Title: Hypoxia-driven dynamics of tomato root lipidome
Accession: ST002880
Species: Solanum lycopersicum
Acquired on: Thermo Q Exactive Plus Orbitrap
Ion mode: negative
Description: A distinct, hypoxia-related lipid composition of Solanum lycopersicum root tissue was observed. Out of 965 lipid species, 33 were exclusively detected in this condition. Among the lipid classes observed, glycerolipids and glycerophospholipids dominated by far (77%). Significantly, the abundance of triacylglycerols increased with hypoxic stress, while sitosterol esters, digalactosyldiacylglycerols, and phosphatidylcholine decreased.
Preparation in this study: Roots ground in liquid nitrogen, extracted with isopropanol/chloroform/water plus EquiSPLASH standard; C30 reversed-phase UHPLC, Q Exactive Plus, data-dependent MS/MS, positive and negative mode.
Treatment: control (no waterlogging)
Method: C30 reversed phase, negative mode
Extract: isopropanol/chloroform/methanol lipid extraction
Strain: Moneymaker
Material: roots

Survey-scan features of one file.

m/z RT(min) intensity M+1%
528.4699 32.26 7.2e4 -
211.8458 32.26 6.1e4 -
112.9969 32.31 9.2e4 -
313.9715 32.31 6.5e4 -
112.9722 32.31 6.0e4 -
112.9455 32.39 2.6e5 -
225.8971 32.50 7.5e4 -
112.9721 32.50 7.1e4 -
112.9971 32.50 6.6e4 -
112.9803 32.64 2.9e5 -
527.4669 32.66 2.0e5 -
239.1288 32.66 8.1e4 -
158.8922 32.69 8.1e4 -
112.9975 32.72 8.4e4 -
372.2271 32.72 7.9e4 -
459.8866 32.75 1.4e5 -
138.0185 32.77 4.3e5 -
113.0236 32.80 3.1e5 -
158.8920 32.80 7.4e4 -
112.9443 32.85 2.3e5 -
112.9908 32.85 6.3e4 -
112.9976 32.88 8.7e4 -
100.9322 32.93 5.5e5 -
112.9805 32.93 2.8e5 -
611.5614 32.93 8.5e4 -
194.0817 32.99 3.9e5 -
513.4513 32.99 5.8e4 44
227.9816 33.02 1.6e5 -
555.4984 33.04 1.4e5 46
215.0094 33.07 8.1e4 -
112.9452 33.18 2.8e5 -
112.9967 33.18 7.7e4 -
112.9804 33.26 3.1e5 -
112.9726 33.29 6.8e4 -
113.0229 33.31 3.5e5 -
158.8921 33.31 9.0e4 -
407.1690 33.39 2.5e5 23
112.9975 33.39 7.7e4 -
100.9322 33.42 5.7e5 -
139.0059 33.42 9.8e4 -
212.8452 33.42 6.5e4 -
132.9223 33.45 6.3e5 -
205.8392 33.45 1.9e5 -
113.0235 33.56 3.4e5 -
128.0341 33.56 8.7e4 -
414.8977 33.56 6.2e4 -
211.8458 33.58 6.6e4 -
112.9726 33.58 6.6e4 -
113.0230 33.64 3.6e5 -
112.9977 33.64 6.3e4 -
112.9803 33.66 3.3e5 -
173.1175 33.69 8.6e4 -
112.9458 33.72 2.9e5 -
368.9618 33.72 7.8e4 -
132.9223 33.80 6.3e5 -
499.4357 33.80 1.2e5 -
100.9447 33.85 7.2e4 -
158.8922 33.91 9.9e4 -
113.0231 33.94 3.6e5 -
112.9807 33.96 3.1e5 -
112.9448 33.99 2.9e5 -
413.8967 34.04 1.8e5 -
658.3362 34.04 5.7e4 -
112.9804 34.10 3.1e5 -
112.9976 34.13 8.3e4 -
132.9223 34.23 5.6e5 -
132.9223 34.34 6.3e5 -
158.8922 34.34 9.1e4 -
163.0027 34.37 5.9e4 -
112.9804 34.40 3.0e5 -
112.9974 34.42 9.8e4 -
112.9810 34.45 3.3e5 -
211.8458 34.50 6.2e4 -
112.9975 34.53 8.8e4 -
112.9447 34.56 2.8e5 -
113.0230 34.64 3.8e5 -
158.8922 34.64 9.4e4 -
132.9223 34.72 5.9e5 -
113.0240 34.72 2.4e5 -
158.8922 34.83 9.6e4 -
176.9125 34.94 1.7e5 -
166.0501 34.94 7.5e4 -
112.9804 34.96 3.4e5 -
127.0025 34.96 6.3e4 -
656.3389 34.99 6.5e4 -
112.9804 35.10 3.3e5 -
345.9094 35.21 8.6e4 -
158.8921 35.23 9.3e4 -
112.9884 35.29 3.3e5 -
138.0185 35.37 4.5e5 -
197.0814 35.37 6.2e4 -
113.0229 35.40 3.9e5 -
112.9806 35.42 3.1e5 -
112.9907 35.42 1.0e5 -
112.9463 35.45 2.8e5 -
190.9998 35.45 6.4e4 -
158.8921 35.56 1.1e5 -
112.9976 35.56 9.0e4 -
125.0231 35.56 6.5e4 -
483.2117 35.59 1.6e5 -
112.9803 35.64 3.4e5 -
207.8363 35.64 2.0e5 -
112.9956 35.72 7.0e4 -
132.9223 35.75 5.5e5 -
113.0238 35.75 3.6e5 -
209.8334 35.75 6.9e4 -
100.9322 35.77 4.9e5 -
112.9449 35.80 3.2e5 -
129.0181 35.80 1.8e5 -
112.9968 35.83 7.5e4 -
112.9875 35.91 3.1e5 -
158.8921 35.91 9.5e4 -
169.0498 35.91 6.9e4 -
138.0185 35.99 4.5e5 -
112.9810 35.99 2.9e5 -
137.0233 36.02 2.2e5 -
484.2151 36.07 5.7e4 -
102.9554 36.10 9.1e4 -
100.9322 36.13 4.7e5 -
112.9801 36.15 3.4e5 -
113.0229 36.18 3.9e5 -
112.9460 36.26 3.1e5 -
158.8921 36.26 9.8e4 -
248.9739 36.40 5.9e4 -
132.9223 36.42 5.1e5 -
176.9126 36.51 1.3e5 -
100.9322 36.56 4.3e5 -
137.0345 36.56 5.9e4 -
112.9807 36.59 3.2e5 -
158.8922 36.61 1.2e5 -
112.9977 36.67 8.3e4 -
212.8452 36.75 5.7e4 -
112.9730 36.83 6.6e4 -
113.0239 36.86 3.7e5 -
475.1797 36.88 5.7e4 -
453.2262 36.91 6.8e4 -
112.9803 36.99 3.5e5 -
112.9446 37.02 2.8e5 -
473.1827 37.02 1.5e5 -
500.2018 37.02 8.6e4 35
112.9975 37.29 7.9e4 -
112.9454 37.32 3.2e5 -
132.9223 37.34 4.9e5 -
127.0388 37.37 1.0e5 -
113.0229 37.40 4.1e5 -
112.9463 37.45 2.7e5 -
111.0074 37.45 5.7e4 -
112.9803 37.48 3.3e5 -
119.1065 37.53 1.4e5 -
158.8921 37.53 9.8e4 -
112.9969 37.59 7.2e4 -
438.2095 37.67 3.0e5 -
112.9976 37.67 9.1e4 -
103.0387 37.70 2.7e5 -
138.0185 37.86 4.0e5 -
112.9804 37.86 3.4e5 -
314.0974 37.88 1.2e5 -
552.2024 37.94 6.2e5 -
132.9223 37.99 4.7e5 -
159.1017 38.02 6.5e4 -
138.0185 38.05 4.1e5 -
112.9453 38.07 3.2e5 -
384.9356 38.10 5.8e5 9
112.9461 38.18 3.1e5 -
497.2524 38.18 7.2e4 -
224.9990 38.18 6.2e4 -
113.0229 38.24 4.2e5 -
553.2053 38.32 1.1e5 -
597.1890 38.34 2.2e5 43
187.9411 38.34 1.6e5 -
496.1892 38.34 9.2e4 -
229.9371 38.34 8.9e4 -
234.9293 38.37 6.2e5 -
230.9314 38.37 5.6e5 -
238.9321 38.37 4.6e5 -
249.9781 38.37 4.1e5 -
112.9807 38.37 3.4e5 -
235.9309 38.37 3.3e5 -
202.9391 38.37 3.2e5 -
198.9412 38.37 3.2e5 -
201.9403 38.37 2.8e5 -
203.9404 38.37 2.0e5 -
200.9395 38.37 1.7e5 -
206.9420 38.37 1.7e5 -
158.8921 38.37 1.7e5 -
303.9137 38.37 9.5e4 -
306.9193 38.37 6.3e4 -
374.9067 38.37 6.1e4 -
204.9399 38.40 4.3e5 -
232.9298 38.40 4.1e5 -
114.9327 38.40 3.7e5 -
100.9245 38.40 3.7e5 -
264.9346 38.40 3.6e5 -
452.9230 38.40 2.5e5 -
332.9222 38.40 2.2e5 -
127.0364 38.40 1.8e5 -
520.9102 38.40 1.7e5 -
400.9095 38.40 1.5e5 -
134.9204 38.40 1.0e5 -
178.8876 38.40 1.0e5 -
